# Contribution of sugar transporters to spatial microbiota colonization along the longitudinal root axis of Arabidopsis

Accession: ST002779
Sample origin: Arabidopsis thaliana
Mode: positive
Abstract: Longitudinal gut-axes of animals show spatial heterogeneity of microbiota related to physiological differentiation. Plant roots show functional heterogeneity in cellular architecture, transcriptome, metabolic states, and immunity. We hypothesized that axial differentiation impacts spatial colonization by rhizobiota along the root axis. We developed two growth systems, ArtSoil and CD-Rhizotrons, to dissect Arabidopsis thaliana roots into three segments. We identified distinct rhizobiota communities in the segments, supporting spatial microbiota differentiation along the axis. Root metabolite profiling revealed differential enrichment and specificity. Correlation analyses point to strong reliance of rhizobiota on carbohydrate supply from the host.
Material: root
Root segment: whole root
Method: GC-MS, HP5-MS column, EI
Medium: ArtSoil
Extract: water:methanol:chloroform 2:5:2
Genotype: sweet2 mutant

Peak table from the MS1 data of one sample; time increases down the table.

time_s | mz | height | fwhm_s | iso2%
307 | 180.0 | 5.7e3 | 1 | -
308 | 89.0 | 1.3e4 | 1 | -
308 | 119.0 | 9.4e3 | 2 | -
308 | 160.0 | 7.0e3 | 1 | -
308 | 87.0 | 6.3e3 | 3 | -
308 | 116.0 | 4.7e3 | 2 | -
308 | 144.0 | 3.3e3 | 2 | -
308 | 161.0 | 2.2e3 | 2 | -
308 | 102.0 | 6.7e3 | 2 | -
309 | 70.0 | 1.3e4 | 2 | -
309 | 88.0 | 1.0e4 | 3 | -
309 | 101.0 | 6.8e3 | 2 | -
309 | 84.1 | 6.5e3 | 2 | -
309 | 112.0 | 3.4e3 | 2 | -
309 | 111.0 | 1.4e4 | 1 | -
309 | 162.0 | 1.4e4 | 1 | -
309 | 138.0 | 1.4e4 | 1 | -
309 | 166.0 | 1.4e4 | 1 | 6
309 | 94.6 | 1.3e4 | 1 | -
309 | 133.0 | 1.3e4 | 3 | -
309 | 137.0 | 1.2e4 | 1 | -
309 | 132.0 | 1.1e4 | 2 | -
309 | 208.0 | 1.1e4 | 1 | 8
309 | 81.0 | 8.1e3 | 2 | -
309 | 139.0 | 7.8e3 | 1 | -
309 | 113.0 | 7.6e3 | 1 | -
309 | 115.0 | 7.6e3 | 2 | -
309 | 114.0 | 5.7e3 | 2 | -
309 | 96.9 | 5.2e3 | 2 | -
309 | 66.9 | 5.1e3 | 2 | -
309 | 121.0 | 4.9e3 | 1 | -
309 | 142.0 | 4.8e3 | 1 | -
309 | 129.1 | 3.8e3 | 4 | -
309 | 125.0 | 2.5e3 | 2 | -
309 | 123.0 | 2.5e3 | 1 | -
309 | 237.0 | 1.8e3 | 1 | -
310 | 98.1 | 4.9e3 | 3 | -
311 | 89.0 | 1.4e4 | 1 | -
311 | 159.0 | 7.5e3 | 1 | -
311 | 160.0 | 1.8e3 | 2 | -
312 | 142.0 | 1.9e3 | 2 | -
312 | 221.0 | 2.2e3 | 2 | -
313 | 154.1 | 4.1e3 | 5 | -
314 | 155.1 | 5.5e3 | 5 | -
314 | 140.1 | 3.3e3 | 5 | -
315 | 173.0 | 3.8e3 | 1 | -
316 | 117.0 | 1.2e4 | 2 | -
316 | 191.0 | 1.2e4 | 2 | 12
316 | 106.0 | 7.3e3 | 2 | -
316 | 105.0 | 6.6e3 | 1 | -
317 | 99.1 | 2.7e3 | 2 | -
319 | 204.1 | 1.6e4 | 1 | 10
319 | 189.0 | 8.7e3 | 1 | -
319 | 159.1 | 9.9e3 | 1 | -
319 | 129.0 | 2.5e3 | 3 | -
320 | 90.0 | 1.5e4 | 1 | -
320 | 100.0 | 1.0e4 | 2 | -
320 | 97.0 | 6.8e3 | 1 | -
320 | 112.0 | 6.6e3 | 1 | -
320 | 198.0 | 5.6e3 | 1 | -
320 | 116.0 | 5.2e3 | 2 | -
320 | 92.0 | 4.5e3 | 1 | -
320 | 62.0 | 3.6e3 | 1 | -
320 | 228.1 | 3.1e3 | 2 | -
320 | 160.0 | 3.0e3 | 1 | -
320 | 220.0 | 2.7e3 | 1 | -
320 | 152.0 | 1.8e3 | 1 | -
322 | 119.1 | 1.6e4 | 1 | -
322 | 83.0 | 2.8e3 | 1 | -
322 | 170.0 | 1.8e3 | 2 | -
322 | 104.0 | 1.4e4 | 2 | -
322 | 177.1 | 1.2e4 | 1 | 10
322 | 123.0 | 1.2e4 | 1 | -
322 | 216.1 | 1.2e4 | 1 | 8
322 | 125.0 | 1.1e4 | 1 | -
322 | 156.0 | 1.1e4 | 1 | -
322 | 137.0 | 8.3e3 | 1 | -
322 | 96.0 | 6.7e3 | 2 | -
322 | 105.0 | 6.6e3 | 4 | -
322 | 61.0 | 6.6e3 | 2 | -
322 | 87.0 | 6.6e3 | 2 | -
322 | 231.0 | 5.3e3 | 1 | 5
322 | 124.0 | 5.0e3 | 1 | -
322 | 181.0 | 3.7e3 | 1 | -
322 | 111.0 | 3.1e3 | 2 | -
322 | 117.0 | 7.4e3 | 3 | -
323 | 150.0 | 3.6e3 | 3 | -
323 | 133.0 | 1.6e4 | 3 | -
323 | 101.0 | 4.8e3 | 8 | -
323 | 115.0 | 4.4e3 | 3 | -
323 | 145.0 | 1.8e3 | 2 | -
324 | 251.0 | 3.3e3 | 2 | -
324 | 207.0 | 1.2e4 | 2 | 13
324 | 249.0 | 6.5e3 | 1 | -
324 | 176.9 | 2.5e3 | 1 | -
324 | 249.9 | 2.1e3 | 1 | -
324 | 265.0 | 1.3e4 | 1 | 21
324 | 205.0 | 1.1e4 | 1 | -
324 | 175.0 | 7.6e3 | 1 | -
324 | 262.1 | 5.7e3 | 1 | -
324 | 189.0 | 4.4e3 | 2 | -
324 | 175.9 | 1.9e3 | 1 | -
324 | 159.1 | 5.4e3 | 2 | -
324 | 140.0 | 2.8e3 | 2 | -
325 | 160.0 | 7.0e3 | 1 | -
326 | 146.1 | 5.6e3 | 14 | -
327 | 126.0 | 1.3e4 | 2 | -
327 | 216.0 | 9.0e3 | 1 | -
327 | 93.0 | 5.6e3 | 2 | -
327 | 61.0 | 4.7e3 | 2 | -
327 | 144.0 | 3.5e3 | 7 | -
328 | 89.0 | 1.5e4 | 1 | -
328 | 119.0 | 6.6e3 | 2 | -
328 | 90.0 | 2.7e3 | 2 | -
330 | 121.1 | 3.5e3 | 1 | -
331 | 70.1 | 1.2e4 | 2 | -
331 | 84.1 | 9.4e3 | 2 | -
331 | 99.1 | 7.6e3 | 1 | -
331 | 98.1 | 6.1e3 | 2 | -
331 | 112.1 | 3.3e3 | 2 | -
331 | 142.1 | 7.9e3 | 1 | -
331 | 81.0 | 1.6e4 | 1 | -
331 | 170.0 | 5.1e3 | 1 | 9
331 | 111.0 | 3.2e3 | 1 | -
331 | 124.9 | 2.2e3 | 1 | -
331 | 235.1 | 4.0e3 | 1 | -
331 | 89.0 | 5.2e3 | 3 | -
331 | 161.0 | 2.7e3 | 2 | -
332 | 117.0 | 1.1e4 | 2 | -
333 | 120.0 | 1.8e3 | 1 | -
334 | 128.0 | 8.3e3 | 2 | -
334 | 83.0 | 3.0e3 | 2 | -
336 | 95.0 | 2.1e3 | 2 | -
338 | 176.0 | 2.1e3 | 2 | -
338 | 265.0 | 4.0e3 | 1 | 23
338 | 157.0 | 3.1e3 | 1 | 17
338 | 129.0 | 2.9e3 | 2 | -
338 | 248.9 | 2.2e3 | 1 | -
340 | 85.1 | 1.6e4 | 2 | -
340 | 84.1 | 7.9e3 | 2 | -
340 | 98.1 | 4.9e3 | 1 | -
340 | 112.1 | 2.6e3 | 2 | -
340 | 119.0 | 1.4e4 | 2 | 7
340 | 204.0 | 2.8e3 | 1 | -
343 | 160.0 | 6.9e3 | 1 | 11
343 | 84.1 | 5.6e3 | 2 | -
343 | 188.0 | 2.2e3 | 2 | -
343 | 146.1 | 4.5e3 | 5 | -
344 | 274.0 | 6.2e3 | 1 | 16
344 | 151.0 | 2.2e3 | 1 | -
344 | 167.0 | 1.2e4 | 1 | 14
344 | 163.0 | 9.1e3 | 1 | 12
344 | 155.0 | 8.9e3 | 1 | -
344 | 133.0 | 8.4e3 | 2 | -
344 | 220.0 | 7.1e3 | 1 | -
344 | 137.0 | 5.8e3 | 1 | -
344 | 212.0 | 5.6e3 | 1 | 10
344 | 208.0 | 2.5e3 | 2 | -
344 | 221.0 | 2.0e3 | 1 | -
345 | 207.0 | 8.3e3 | 3 | -
345 | 156.0 | 2.3e3 | 2 | -
345 | 70.1 | 1.5e4 | 2 | -
345 | 113.1 | 1.1e4 | 2 | -
345 | 112.1 | 7.0e3 | 1 | -
347 | 154.0 | 2.8e3 | 1 | -
347 | 155.1 | 2.7e3 | 1 | -
347 | 140.0 | 1.7e3 | 2 | -
348 | 98.1 | 4.6e3 | 1 | -
348 | 99.1 | 6.7e3 | 1 | -
348 | 87.1 | 4.8e3 | 2 | -
348 | 129.1 | 4.2e3 | 2 | -
348 | 83.0 | 2.8e3 | 2 | -
348 | 116.0 | 2.2e3 | 5 | -
348 | 103.0 | 8.9e3 | 9 | -
348 | 190.1 | 3.7e3 | 4 | -
350 | 89.0 | 4.7e3 | 2 | -
350 | 163.0 | 3.9e3 | 1 | -
350 | 251.0 | 3.1e3 | 1 | -
351 | 151.1 | 3.5e3 | 1 | -
351 | 136.0 | 8.9e3 | 2 | -
351 | 150.1 | 6.3e3 | 2 | -
351 | 160.1 | 3.1e3 | 1 | -
352 | 175.1 | 1.1e4 | 1 | 7
352 | 219.1 | 3.6e3 | 1 | -
352 | 115.0 | 3.6e3 | 2 | -
352 | 129.0 | 2.4e3 | 2 | -
356 | 120.0 | 3.1e3 | 2 | -
356 | 241.0 | 3.0e3 | 1 | -
356 | 197.0 | 3.3e3 | 1 | -
356 | 96.0 | 2.4e3 | 3 | -
356 | 93.0 | 2.2e3 | 2 | -
356 | 122.0 | 1.3e4 | 1 | 12
356 | 136.0 | 8.6e3 | 2 | -
356 | 97.0 | 4.8e3 | 2 | -
356 | 83.0 | 2.7e3 | 3 | -
356 | 92.0 | 2.2e3 | 2 | -
356 | 138.0 | 1.9e3 | 2 | -
356 | 137.0 | 2.8e3 | 2 | -
356 | 94.9 | 2.0e3 | 2 | -
357 | 181.0 | 4.3e3 | 1 | -
357 | 112.0 | 3.3e3 | 2 | -
358 | 191.0 | 1.1e4 | 1 | -
358 | 192.9 | 4.1e3 | 1 | 14
358 | 263.0 | 3.2e3 | 1 | -
358 | 265.0 | 2.5e3 | 1 | 26
358 | 279.1 | 7.1e3 | 1 | 28
358 | 189.0 | 3.8e3 | 1 | -
358 | 247.0 | 3.6e3 | 1 | -
358 | 176.9 | 2.3e3 | 2 | -
358 | 204.9 | 2.0e3 | 1 | -
358 | 146.1 | 3.6e3 | 2 | -
359 | 154.0 | 4.9e3 | 1 | -
359 | 115.0 | 4.4e3 | 2 | -
359 | 97.1 | 4.1e3 | 2 | -
359 | 87.0 | 3.8e3 | 2 | -
359 | 155.0 | 3.2e3 | 2 | -
359 | 89.0 | 2.6e3 | 3 | -
359 | 113.1 | 5.6e3 | 2 | -
359 | 171.1 | 4.5e3 | 1 | -
364 | 146.1 | 3.5e3 | 3 | -
365 | 174.0 | 1.2e4 | 1 | -
365 | 89.0 | 2.6e3 | 2 | -
365 | 228.1 | 5.5e3 | 1 | 7
366 | 95.0 | 1.8e3 | 2 | -
366 | 128.1 | 5.7e3 | 1 | -
366 | 97.1 | 4.9e3 | 2 | -
368 | 151.0 | 1.3e4 | 1 | 7
368 | 98.1 | 5.2e3 | 2 | -
368 | 166.0 | 3.6e3 | 2 | -
368 | 83.0 | 2.8e3 | 3 | -
368 | 70.1 | 1.4e4 | 3 | -
368 | 84.1 | 1.4e4 | 2 | -
368 | 113.1 | 1.1e4 | 2 | -
368 | 99.1 | 6.4e3 | 2 | -
368 | 170.2 | 2.4e3 | 1 | -
369 | 174.1 | 9.0e3 | 1 | -
369 | 146.1 | 3.4e3 | 4 | -
370 | 112.1 | 6.1e3 | 3 | -
370 | 175.0 | 2.4e3 | 2 | -
370 | 281.0 | 2.2e3 | 2 | -
370 | 191.0 | 1.4e4 | 1 | -
370 | 189.0 | 5.5e3 | 2 | -
370 | 193.0 | 5.2e3 | 2 | 12
370 | 247.0 | 4.9e3 | 1 | -
370 | 263.0 | 4.1e3 | 1 | -
370 | 176.9 | 3.2e3 | 1 | -
370 | 280.0 | 3.0e3 | 1 | -
370 | 265.0 | 2.7e3 | 1 | -
370 | 205.0 | 1.9e3 | 1 | -
370 | 248.9 | 1.8e3 | 1 | -
370 | 211.0 | 1.7e3 | 1 | -
370 | 279.1 | 9.0e3 | 1 | -
370 | 140.0 | 2.7e3 | 2 | -
370 | 145.0 | 2.2e3 | 2 | -
371 | 187.0 | 3.9e3 | 2 | -
371 | 103.9 | 2.9e3 | 1 | -
371 | 256.0 | 1.8e3 | 1 | -
372 | 85.1 | 1.5e4 | 2 | -
372 | 113.1 | 4.4e3 | 2 | -
372 | 99.1 | 2.7e3 | 2 | -
372 | 112.0 | 2.3e3 | 2 | -
372 | 84.1 | 4.9e3 | 2 | -
373 | 88.0 | 1.5e4 | 1 | -
373 | 101.0 | 6.3e3 | 1 | -
373 | 193.1 | 5.8e3 | 1 | 5
373 | 102.0 | 5.5e3 | 1 | -
373 | 66.9 | 4.1e3 | 3 | -
373 | 61.0 | 3.2e3 | 2 | -
373 | 175.0 | 2.6e3 | 2 | -
373 | 89.0 | 2.4e3 | 2 | -
373 | 192.1 | 1.6e4 | 1 | -
373 | 129.0 | 5.1e3 | 2 | -
373 | 87.0 | 4.3e3 | 1 | -
373 | 115.0 | 3.7e3 | 2 | -
373 | 203.0 | 3.1e3 | 1 | 24
376 | 285.0 | 3.0e3 | 1 | 14
376 | 174.1 | 8.6e3 | 1 | -
377 | 146.1 | 2.9e3 | 1 | -
377 | 221.1 | 3.9e3 | 1 | -
377 | 251.0 | 2.4e3 | 2 | -
378 | 197.1 | 2.4e3 | 1 | -
378 | 145.0 | 2.4e3 | 2 | -
378 | 83.0 | 1.9e3 | 2 | -
379 | 117.0 | 1.2e4 | 1 | -
379 | 132.0 | 6.4e3 | 2 | -
379 | 129.0 | 3.4e3 | 2 | -
381 | 105.0 | 5.0e3 | 2 | -
381 | 120.0 | 2.0e3 | 2 | -
382 | 66.0 | 1.5e4 | 2 | -
382 | 133.0 | 1.1e4 | 2 | -
382 | 161.0 | 8.3e3 | 1 | 10
382 | 81.0 | 3.3e3 | 2 | -
383 | 207.0 | 8.5e3 | 2 | -
383 | 237.0 | 2.6e3 | 1 | -
383 | 208.0 | 2.2e3 | 2 | -
383 | 209.0 | 2.2e3 | 1 | 12
383 | 191.0 | 1.9e3 | 3 | -
383 | 281.0 | 3.4e3 | 1 | 16
383 | 192.9 | 2.7e3 | 1 | -
386 | 173.1 | 4.2e3 | 1 | -
387 | 117.0 | 6.2e3 | 2 | -
387 | 160.1 | 6.1e3 | 2 | 6
387 | 83.1 | 3.9e3 | 2 | -
387 | 129.0 | 3.0e3 | 2 | -
387 | 201.1 | 1.1e4 | 2 | 5
387 | 145.0 | 6.2e3 | 1 | -
387 | 98.1 | 4.3e3 | 1 | -
387 | 146.1 | 3.5e3 | 2 | -
387 | 144.0 | 3.2e3 | 2 | -
390 | 154.0 | 5.7e3 | 2 | -
391 | 170.0 | 7.0e3 | 1 | 6
391 | 120.0 | 3.1e3 | 1 | -
391 | 217.0 | 8.1e3 | 2 | 11
391 | 217.1 | 7.6e3 | 2 | 12
391 | 102.0 | 3.5e3 | 2 | -
394 | 173.1 | 1.8e3 | 1 | -
397 | 198.0 | 3.6e3 | 1 | -
397 | 280.0 | 2.6e3 | 1 | -
397 | 187.1 | 5.2e3 | 3 | -
397 | 160.0 | 5.1e3 | 1 | -
397 | 109.0 | 4.8e3 | 2 | -
397 | 296.0 | 1.8e3 | 1 | -
397 | 83.1 | 1.6e4 | 2 | -
397 | 117.0 | 1.2e4 | 1 | -
397 | 159.1 | 1.1e4 | 1 | -
397 | 145.0 | 1.0e4 | 1 | -
397 | 129.0 | 8.0e3 | 1 | -
397 | 115.0 | 7.7e3 | 1 | -
397 | 143.0 | 5.4e3 | 2 | -
397 | 111.0 | 4.1e3 | 2 | -
397 | 173.1 | 3.3e3 | 1 | -
397 | 67.0 | 2.7e3 | 3 | -
397 | 144.0 | 2.2e3 | 1 | -
397 | 95.0 | 2.0e3 | 2 | -
397 | 92.9 | 2.0e3 | 4 | -
398 | 113.1 | 1.1e4 | 2 | -
398 | 70.1 | 1.0e4 | 2 | -
398 | 84.1 | 9.7e3 | 2 | -
398 | 112.1 | 3.4e3 | 1 | -
398 | 99.1 | 3.7e3 | 2 | -
398 | 98.0 | 2.2e3 | 2 | -
400 | 244.0 | 1.2e4 | 1 | 11
400 | 151.0 | 6.6e3 | 1 | -
400 | 151.9 | 2.5e3 | 1 | -
400 | 274.0 | 2.3e3 | 1 | -
400 | 89.0 | 3.6e3 | 2 | -
401 | 112.1 | 3.5e3 | 2 | -
401 | 61.0 | 2.8e3 | 3 | -
401 | 111.1 | 2.5e3 | 1 | -
401 | 83.0 | 2.3e3 | 2 | -
401 | 87.9 | 2.9e3 | 2 | -
401 | 86.0 | 3.4e3 | 2 | -
401 | 101.1 | 2.6e3 | 2 | -
401 | 101.9 | 2.2e3 | 2 | -
401 | 190.1 | 1.1e4 | 1 | -
401 | 218.1 | 7.0e3 | 1 | 12
401 | 100.0 | 6.1e3 | 2 | -
401 | 94.0 | 3.7e3 | 1 | -
401 | 128.0 | 3.6e3 | 2 | -
401 | 191.0 | 3.6e3 | 2 | -
401 | 98.1 | 2.2e3 | 3 | -
401 | 114.0 | 2.1e3 | 2 | -
401 | 85.1 | 7.5e3 | 2 | -
401 | 84.1 | 3.6e3 | 2 | -
401 | 113.0 | 2.6e3 | 2 | -
402 | 71.1 | 1.2e4 | 2 | -
402 | 204.0 | 5.1e3 | 2 | 12
403 | 146.0 | 2.7e3 | 2 | -
405 | 217.0 | 1.9e3 | 2 | -
406 | 71.1 | 5.2e3 | 3 | -
406 | 85.1 | 3.6e3 | 3 | -
407 | 155.0 | 4.6e3 | 1 | -
407 | 146.0 | 2.3e3 | 3 | -
411 | 279.0 | 2.0e3 | 1 | -
412 | 240.0 | 1.3e4 | 1 | 10
412 | 225.1 | 1.1e4 | 2 | 18
412 | 155.0 | 1.1e4 | 2 | 13
412 | 332.0 | 6.7e3 | 2 | 13
412 | 221.1 | 6.0e3 | 1 | 14
412 | 88.0 | 4.9e3 | 2 | -
412 | 205.0 | 4.9e3 | 1 | -
412 | 151.0 | 2.1e3 | 2 | -
412 | 209.0 | 1.8e3 | 2 | 30
412 | 103.1 | 9.4e3 | 2 | -
412 | 105.0 | 6.4e3 | 2 | -
412 | 278.1 | 6.0e3 | 2 | -
412 | 104.0 | 3.1e3 | 2 | -
412 | 204.1 | 7.4e3 | 1 | -
412 | 176.0 | 4.2e3 | 1 | -
412 | 113.0 | 2.4e3 | 2 | -
412 | 70.1 | 4.1e3 | 2 | -
412 | 101.1 | 3.8e3 | 2 | -
413 | 139.1 | 1.6e4 | 2 | -
413 | 82.1 | 1.6e4 | 2 | -
413 | 126.0 | 1.5e4 | 2 | -
413 | 96.1 | 1.4e4 | 2 | -
413 | 122.1 | 1.2e4 | 2 | -
413 | 124.1 | 1.1e4 | 2 | -
413 | 95.1 | 1.0e4 | 1 | -
413 | 67.0 | 9.5e3 | 2 | -
